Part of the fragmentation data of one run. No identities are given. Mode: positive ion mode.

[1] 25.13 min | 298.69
117.12 [283]
124.79 [234]
172.63 [98]
224.64 [77]
229.71 [124]
243.28 [175]
246.28 [83]
278.73 [114]
281.99 [1000]
282.72 [104]

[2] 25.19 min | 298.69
111.10 [31]
166.96 [23]
186.83 [83]
224.60 [14]
227.02 [74]
228.91 [20]
242.59 [27]
253.18 [94]
280.27 [34]
280.99 [167]
282.03 [103]
283.16 [15]
292.06 [15]
297.01 [157]
298.39 [1000]

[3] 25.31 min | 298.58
112.52 [352]
133.11 [132]
171.35 [70]
224.91 [50]
227.07 [530]
227.95 [1000]
229.36 [591]
243.28 [141]
281.30 [605]
282.15 [433]
283.86 [163]
298.46 [314]

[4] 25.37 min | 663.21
462.20 [100]
495.08 [240]
505.38 [101]
550.45 [283]
551.06 [290]
575.11 [67]
594.81 [402]
607.28 [797]
663.49 [1000]

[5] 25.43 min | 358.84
269.49 [313]
286.01 [336]
286.75 [446]
287.77 [382]
301.15 [215]
311.93 [297]
312.99 [270]
315.14 [180]
316.97 [158]
329.14 [320]
330.03 [630]
331.17 [521]
331.88 [144]
340.01 [322]
341.17 [258]
348.75 [310]
349.62 [246]
358.68 [1000]

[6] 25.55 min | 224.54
96.14 [197]
100.05 [221]
112.16 [184]
130.12 [125]
156.65 [162]
168.54 [172]
177.91 [190]
180.10 [96]
193.02 [287]
193.75 [268]
197.99 [198]
206.72 [376]
207.97 [1000]
208.79 [893]
210.00 [153]
210.88 [778]
220.23 [345]
221.78 [70]

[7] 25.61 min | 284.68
97.23 [29]
139.00 [21]
149.94 [39]
165.16 [18]
171.07 [52]
186.11 [69]
205.55 [18]
225.86 [30]
227.91 [22]
232.16 [19]
241.96 [29]
242.71 [17]
249.20 [100]
255.03 [35]
266.95 [107]
268.06 [76]
268.97 [1000]
274.74 [21]

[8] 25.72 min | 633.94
241.88 [555]
277.32 [186]
430.54 [196]
484.20 [701]
493.48 [226]
529.11 [493]
563.61 [406]
573.32 [163]
597.75 [256]
604.28 [80]
604.95 [425]
606.10 [1000]
615.17 [739]

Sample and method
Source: Lichina confinis
Mass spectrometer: Ion Trap LC/MS Thermo
Preparation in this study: Total lichen extracts analysed by LC-MS on a Thermo ion trap instrument in positive ionisation mode.
This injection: method: positive mode, ion trap LC-MS; material: lichen thallus; extract: total extract
Dataset: Lichinaceae extracts positive mode
Accession: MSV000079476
